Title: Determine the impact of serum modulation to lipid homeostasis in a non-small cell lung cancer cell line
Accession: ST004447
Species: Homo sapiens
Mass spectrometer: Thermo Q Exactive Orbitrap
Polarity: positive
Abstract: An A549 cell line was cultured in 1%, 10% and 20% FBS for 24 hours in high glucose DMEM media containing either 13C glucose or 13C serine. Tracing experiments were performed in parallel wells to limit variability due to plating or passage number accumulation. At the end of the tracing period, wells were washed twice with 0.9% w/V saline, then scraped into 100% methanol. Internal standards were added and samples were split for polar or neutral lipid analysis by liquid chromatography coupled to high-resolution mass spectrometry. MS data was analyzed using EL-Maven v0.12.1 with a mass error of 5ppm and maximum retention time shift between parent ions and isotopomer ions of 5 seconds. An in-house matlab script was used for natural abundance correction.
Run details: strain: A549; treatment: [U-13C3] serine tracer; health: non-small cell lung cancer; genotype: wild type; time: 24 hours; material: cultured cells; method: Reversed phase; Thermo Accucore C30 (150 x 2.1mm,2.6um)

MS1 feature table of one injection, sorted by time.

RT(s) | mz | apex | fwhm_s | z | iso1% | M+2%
1857 | 304.248 | 1.1e5 | 562 | - | - | -
1857 | 353.266 | 9.9e4 | 430 | - | - | -
1859 | 322.174 | 1.5e5 | 128 | - | - | -
1865 | 283.121 | 2.0e5 | 600 | - | - | -
1865 | 567.554 | 1.3e5 | 274 | - | - | -
1866 | 549.416 | 9.2e4 | 115 | - | - | -
1868 | 630.331 | 1.7e5 | 221 | 1 | 31 | -
1869 | 566.572 | 9.4e4 | 412 | - | - | -
1869 | 694.327 | 9.7e4 | 372 | - | - | -
1872 | 1228.298 | 1.1e5 | 407 | - | - | -
1873 | 224.063 | 1.5e5 | 575 | - | - | -
1877 | 327.159 | 8.9e4 | 255 | - | - | -
1882 | 329.174 | 9.5e4 | 390 | - | - | -
1883 | 760.462 | 9.2e4 | 364 | - | - | -
1884 | 465.448 | 1.1e5 | 283 | - | - | -
1887 | 301.179 | 1.4e5 | 430 | - | - | -
1889 | 754.743 | 2.4e5 | 9 | 1 | 51 | -
1889 | 369.351 | 1.3e5 | 9 | - | - | -
1889 | 225.060 | 9.7e4 | 521 | - | - | -
1890 | 1164.286 | 1.2e5 | 336 | - | - | -
1897 | 219.195 | 9.9e4 | 568 | - | - | -
1902 | 607.546 | 1.1e5 | 332 | - | - | -
1912 | 289.058 | 1.1e5 | 339 | - | - | -
1912 | 595.585 | 1.0e5 | 308 | - | - | -
1912 | 272.172 | 9.6e4 | 433 | - | - | -
1913 | 311.146 | 9.2e4 | 189 | - | - | -
1913 | 1354.369 | 8.9e4 | 62 | - | - | -
1914 | 251.149 | 1.1e5 | 563 | - | - | -
1915 | 279.159 | 3.3e5 | 920 | - | - | -
1931 | 510.478 | 1.6e5 | 442 | - | - | -
1931 | 1271.229 | 9.7e4 | 9 | - | - | -
1932 | 269.153 | 1.5e5 | 755 | - | - | -
1932 | 235.119 | 1.9e5 | 454 | - | - | -
1932 | 552.485 | 8.9e4 | 269 | - | - | -
1933 | 417.729 | 2.4e5 | 647 | - | - | -
1934 | 1352.371 | 1.4e5 | 88 | - | - | -
1934 | 541.291 | 1.2e5 | 49 | - | - | -
1939 | 1122.275 | 1.0e5 | 391 | - | - | -
1941 | 453.238 | 9.6e4 | 267 | - | - | -
1943 | 493.480 | 1.2e5 | 279 | - | - | -
1945 | 1292.311 | 1.1e5 | 374 | - | - | -
1945 | 477.464 | 1.1e5 | 418 | - | - | -
1948 | 267.171 | 2.2e5 | 925 | - | - | -
1948 | 480.157 | 4.2e5 | 916 | - | - | -
1950 | 438.306 | 9.9e4 | 477 | - | - | -
1954 | 391.108 | 8.9e4 | 58 | - | - | -
1960 | 483.459 | 2.3e5 | 375 | - | - | -
1962 | 631.192 | 8.9e4 | 109 | - | - | -
1972 | 783.777 | 1.1e5 | 12 | - | - | -
1975 | 782.773 | 1.6e5 | 12 | - | - | -
1977 | 322.176 | 8.8e4 | 9 | - | - | -
1979 | 512.494 | 1.0e5 | 315 | - | - | -
1980 | 850.250 | 9.9e4 | 93 | - | - | -
1980 | 226.042 | 9.6e4 | 513 | - | - | -
1983 | 1271.231 | 8.8e4 | 25 | - | - | -
1990 | 587.311 | 9.4e4 | 368 | - | - | -
1992 | 505.496 | 9.0e4 | 422 | - | - | -
1993 | 579.514 | 1.4e5 | 421 | - | - | -
1995 | 482.153 | 9.8e4 | 477 | - | - | -
2005 | 516.292 | 1.0e5 | 179 | - | - | -
2007 | 551.483 | 2.1e5 | 439 | - | - | -
2009 | 586.270 | 7.6e5 | 972 | - | - | -
2009 | 538.287 | 9.2e4 | 526 | - | - | -
2012 | 523.452 | 1.8e5 | 284 | - | - | -
2013 | 361.326 | 1.1e5 | 324 | - | - | -
2015 | 304.299 | 1.0e5 | 210 | - | - | -
2016 | 381.297 | 1.2e5 | 430 | - | - | -
2018 | 951.168 | 9.8e4 | 108 | - | - | -
2018 | 543.339 | 8.7e4 | 89 | - | - | -
2023 | 721.576 | 1.0e5 | 256 | - | - | -
2024 | 360.323 | 4.2e5 | 311 | - | - | -
2029 | 1207.217 | 1.0e5 | 142 | - | - | -
2030 | 1015.180 | 1.2e5 | 98 | - | - | -
2030 | 327.141 | 1.1e5 | 87 | - | - | -
2030 | 1271.230 | 1.0e5 | 55 | - | - | -
2033 | 254.161 | 2.9e5 | 162 | - | - | -
2039 | 685.435 | 1.3e5 | 145 | - | - | -
2041 | 1143.204 | 1.1e5 | 94 | - | - | -
2041 | 369.428 | 1.0e5 | 253 | - | - | -
2043 | 203.052 | 1.5e5 | 65 | - | - | -
2050 | 341.028 | 1.0e5 | 75 | - | - | -
2051 | 887.155 | 8.7e4 | 159 | - | - | -
2054 | 337.074 | 2.4e5 | 88 | - | - | -
2055 | 329.156 | 1.2e5 | 81 | - | - | -
2057 | 384.193 | 2.1e5 | 100 | - | - | -
2057 | 284.073 | 1.9e5 | 60 | - | - | -
2057 | 263.083 | 9.9e4 | 57 | - | - | -
2058 | 1079.192 | 1.1e5 | 102 | - | - | -
2059 | 262.091 | 1.9e5 | 61 | - | - | -
2059 | 425.214 | 1.1e5 | 61 | - | - | -
2061 | 277.061 | 1.4e5 | 48 | - | - | -
2061 | 604.245 | 9.7e4 | 58 | - | - | -
2062 | 241.101 | 4.4e5 | 64 | - | - | -
2067 | 393.297 | 1.9e5 | 78 | - | - | -
2068 | 351.057 | 1.4e5 | 46 | - | - | -
2070 | 285.065 | 8.9e4 | 66 | - | - | -
2071 | 277.082 | 4.0e5 | 54 | - | - | -
2071 | 411.093 | 2.7e5 | 74 | - | - | -
2071 | 301.140 | 1.4e5 | 52 | - | - | -
2073 | 299.043 | 2.6e5 | 62 | - | - | -
